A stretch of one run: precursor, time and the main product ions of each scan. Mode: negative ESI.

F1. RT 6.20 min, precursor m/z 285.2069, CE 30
{285.206, 999}
{59.014, 616}

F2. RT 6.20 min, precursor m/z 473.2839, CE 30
{473.283, 999}
{59.014, 249}
{61.988, 71}
{72.001, 61}

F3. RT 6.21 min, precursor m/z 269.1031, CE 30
{236.105, 999}
{189.224, 929}
{93.081, 855}

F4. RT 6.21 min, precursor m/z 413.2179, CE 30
{59.014, 999}
{413.214, 562}
{70.881, 545}
{409.028, 524}
{114.959, 463}
{60.909, 433}

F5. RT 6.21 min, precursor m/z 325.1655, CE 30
{325.166, 999}
{51.042, 559}

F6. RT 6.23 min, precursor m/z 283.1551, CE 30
{283.264, 999}
{283.347, 7}
{283.183, 7}

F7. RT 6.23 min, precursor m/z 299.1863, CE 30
{299.189, 999}
{217.004, 966}
{87.009, 624}
{59.014, 461}
{174.134, 375}
{147.016, 320}

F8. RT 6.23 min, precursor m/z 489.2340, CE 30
{59.014, 999}
{87.009, 953}
{61.988, 619}
{187.102, 382}
{292.365, 338}

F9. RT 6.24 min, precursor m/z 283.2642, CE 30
{283.264, 999}
{283.347, 7}
{283.183, 6}
{283.199, 6}
{283.329, 5}

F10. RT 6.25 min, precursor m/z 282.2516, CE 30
{282.252, 999}
{70.818, 181}
{239.202, 103}
{54.152, 81}
{92.406, 80}
{70.813, 78}
{81.492, 75}
{163.114, 73}
{51.426, 67}

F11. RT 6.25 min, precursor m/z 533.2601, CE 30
{361.132, 999}
{61.988, 663}
{59.014, 528}
{127.957, 439}
{293.961, 372}

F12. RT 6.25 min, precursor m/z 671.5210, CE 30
{283.265, 999}
{365.268, 486}
{589.519, 453}
{284.268, 96}
{590.523, 60}
{100.934, 55}
{107.090, 40}

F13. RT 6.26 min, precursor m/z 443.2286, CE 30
{359.154, 999}
{427.212, 510}
{59.014, 364}
{283.264, 187}
{113.061, 142}

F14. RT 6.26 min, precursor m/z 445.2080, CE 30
{59.014, 999}
{162.894, 240}
{57.035, 210}
{355.827, 184}

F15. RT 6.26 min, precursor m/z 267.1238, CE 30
{267.233, 999}
{267.199, 55}

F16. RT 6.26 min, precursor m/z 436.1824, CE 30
{61.988, 999}
{63.003, 178}
{259.273, 177}
{206.103, 170}

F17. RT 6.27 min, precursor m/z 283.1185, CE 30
{283.264, 999}
{283.347, 7}
{283.183, 6}

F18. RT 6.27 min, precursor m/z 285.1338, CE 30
{284.268, 999}
{285.271, 365}
{285.205, 8}
{284.185, 7}
{284.351, 6}
{284.332, 5}

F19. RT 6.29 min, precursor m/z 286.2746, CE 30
{286.274, 999}
{59.014, 175}
{87.009, 75}
{53.017, 40}

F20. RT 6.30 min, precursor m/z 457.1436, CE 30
{426.156, 999}
{61.988, 356}
{59.014, 162}
{323.663, 123}
{159.894, 103}

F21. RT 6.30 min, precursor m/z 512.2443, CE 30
{283.264, 999}
{59.014, 822}
{61.988, 597}
{461.264, 193}
{142.081, 173}
{114.117, 168}

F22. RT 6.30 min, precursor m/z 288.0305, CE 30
{59.014, 999}
{227.973, 168}
{203.973, 116}
{228.981, 68}

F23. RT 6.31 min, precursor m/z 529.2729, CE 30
{283.264, 999}
{365.268, 661}
{141.017, 430}
{59.014, 412}
{61.988, 184}
{266.715, 146}
{152.171, 143}

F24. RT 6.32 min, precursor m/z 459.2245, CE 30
{59.014, 999}
{283.263, 942}
{427.154, 754}
{459.230, 610}
{112.986, 199}
{100.123, 179}

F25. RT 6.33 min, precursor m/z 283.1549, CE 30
{283.264, 999}
{283.347, 7}

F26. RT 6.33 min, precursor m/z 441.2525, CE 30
{441.253, 999}
{59.014, 355}
{174.951, 184}
{323.999, 175}
{87.009, 168}
{173.178, 154}
{317.342, 150}

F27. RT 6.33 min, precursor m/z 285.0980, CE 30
{59.014, 999}

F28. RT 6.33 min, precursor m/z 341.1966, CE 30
{59.014, 999}
{259.119, 609}
{87.009, 458}
{293.925, 445}
{62.007, 408}
{110.111, 399}

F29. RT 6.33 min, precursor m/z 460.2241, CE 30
{283.265, 999}
{460.229, 686}
{59.014, 655}
{428.157, 524}
{61.988, 318}
{127.091, 267}
{314.773, 221}
{60.003, 217}
{210.269, 208}

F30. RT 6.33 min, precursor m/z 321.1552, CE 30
{59.014, 999}
{113.061, 443}
{153.902, 382}
{91.824, 321}
{101.155, 321}
{136.656, 303}

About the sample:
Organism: Caenorhabditis elegans
MS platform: Thermo Orbitrap ID-X Tribrid
Method: negative mode lipidomics, C18
Genotype: osm-8(dr170) mutant
Medium: NGM plates with OP50, 51 mM NaCl
Material: whole worms (day 1 adults)
Time: day 1 adult
This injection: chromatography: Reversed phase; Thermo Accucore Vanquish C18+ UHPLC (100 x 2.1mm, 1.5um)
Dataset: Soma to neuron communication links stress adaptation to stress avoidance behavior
